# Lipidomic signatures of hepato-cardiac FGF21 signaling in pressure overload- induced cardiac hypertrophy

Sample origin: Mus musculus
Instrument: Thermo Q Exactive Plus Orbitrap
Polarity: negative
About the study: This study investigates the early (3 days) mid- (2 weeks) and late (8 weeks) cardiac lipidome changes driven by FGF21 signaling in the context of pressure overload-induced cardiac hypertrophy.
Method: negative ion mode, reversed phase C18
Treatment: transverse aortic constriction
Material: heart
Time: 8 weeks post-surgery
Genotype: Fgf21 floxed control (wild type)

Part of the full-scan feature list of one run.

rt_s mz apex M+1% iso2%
425 787.5979 3.0e5 44 -
425 762.6011 2.1e5 - -
425 245.8243 1.0e5 - -
425 529.0307 8.0e4 - -
425 180.8548 8.0e4 - -
425 159.0551 7.7e4 - -
425 161.9123 7.1e4 - -
425 205.8769 6.1e4 - -
425 389.0063 5.9e4 - -
426 312.1724 1.8e5 - -
426 776.5440 1.8e5 - -
426 889.3900 1.6e5 - -
426 176.8580 1.6e5 - -
426 891.3897 1.0e5 - -
426 214.8506 9.9e4 - -
426 182.9864 7.3e4 - -
426 257.0050 7.3e4 - -
426 609.0385 6.5e4 - -
426 184.8575 6.2e4 - -
426 559.0411 6.1e4 - -
427 886.3916 1.2e5 - -
427 768.5558 9.2e4 - -
427 159.9776 6.5e4 - -
428 577.0319 8.5e4 - -
428 613.0134 6.0e4 - -
429 892.3898 1.9e5 - -
429 890.3887 1.9e5 - -
429 889.4541 1.2e5 84 -
429 906.5507 1.1e5 - -
429 309.1745 1.0e5 - -
430 736.5514 9.2e4 - -
430 327.2332 8.5e4 - -
430 747.1802 7.7e4 - -
430 814.5009 2.7e5 53 -
430 730.6194 1.9e5 31 -
430 745.8468 1.3e5 - -
430 799.5492 1.3e5 - -
430 568.4946 1.2e5 - -
430 878.4278 1.1e5 - -
430 267.0097 6.9e4 - -
430 171.0188 6.7e4 - -
431 298.1561 1.1e5 - -
431 747.1877 1.0e5 - -
431 401.0058 9.3e4 - -
431 241.0099 6.6e4 - -
432 158.8916 2.4e5 - -
432 896.4439 3.2e5 43 -
432 265.1480 2.2e5 - -
432 864.4388 1.4e5 - -
432 340.2036 1.2e5 - -
432 198.8635 1.1e5 - -
432 268.9855 6.1e4 - -
433 894.4443 3.4e5 - -
433 325.1807 1.4e5 - -
433 659.0367 7.9e4 - -
434 1488.0452 2.1e5 59 -
434 180.8548 1.8e5 - -
435 211.8479 9.9e4 - -
435 293.1794 7.1e4 - -
435 561.0371 6.9e4 - -
436 210.8479 2.2e5 - -
436 924.4714 2.0e5 65 -
436 176.8583 1.9e5 - -
436 206.8499 1.7e5 - -
436 214.8457 1.1e5 - -
436 709.6470 1.0e5 - -
436 453.0180 7.3e4 - -
437 781.5027 3.0e5 40 -
437 158.8918 2.4e5 - -
437 299.0153 9.8e4 - -
437 373.0111 7.8e4 - -
437 465.0181 7.2e4 - -
437 463.0225 6.6e4 - -
437 862.5612 6.3e4 - -
437 762.5370 6.2e4 - -
438 725.6423 3.1e5 51 -
438 849.5851 2.1e5 29 -
438 954.4037 1.6e5 57 -
438 925.4530 9.9e4 - -
438 888.5693 7.6e4 - -
438 609.0386 5.9e4 - -
439 746.6149 3.4e5 23 -
439 889.4528 2.6e5 41 -
439 208.8482 1.2e5 - -
439 915.4058 1.2e5 84 102
439 159.9776 8.1e4 - -
439 641.0448 7.2e4 - -
439 497.0246 7.2e4 - -
439 601.0509 7.0e4 - -
439 912.4058 6.6e4 - -
439 555.0294 6.4e4 - -
439 569.0243 6.2e4 - -
441 258.9008 1.5e5 - -
441 311.1636 1.3e5 - -
441 181.8561 1.1e5 - -
441 212.8449 1.0e5 - -
441 184.8576 9.6e4 - -
441 474.2863 8.3e4 - -
442 177.8588 3.6e5 - -
442 150.8882 8.5e4 - -
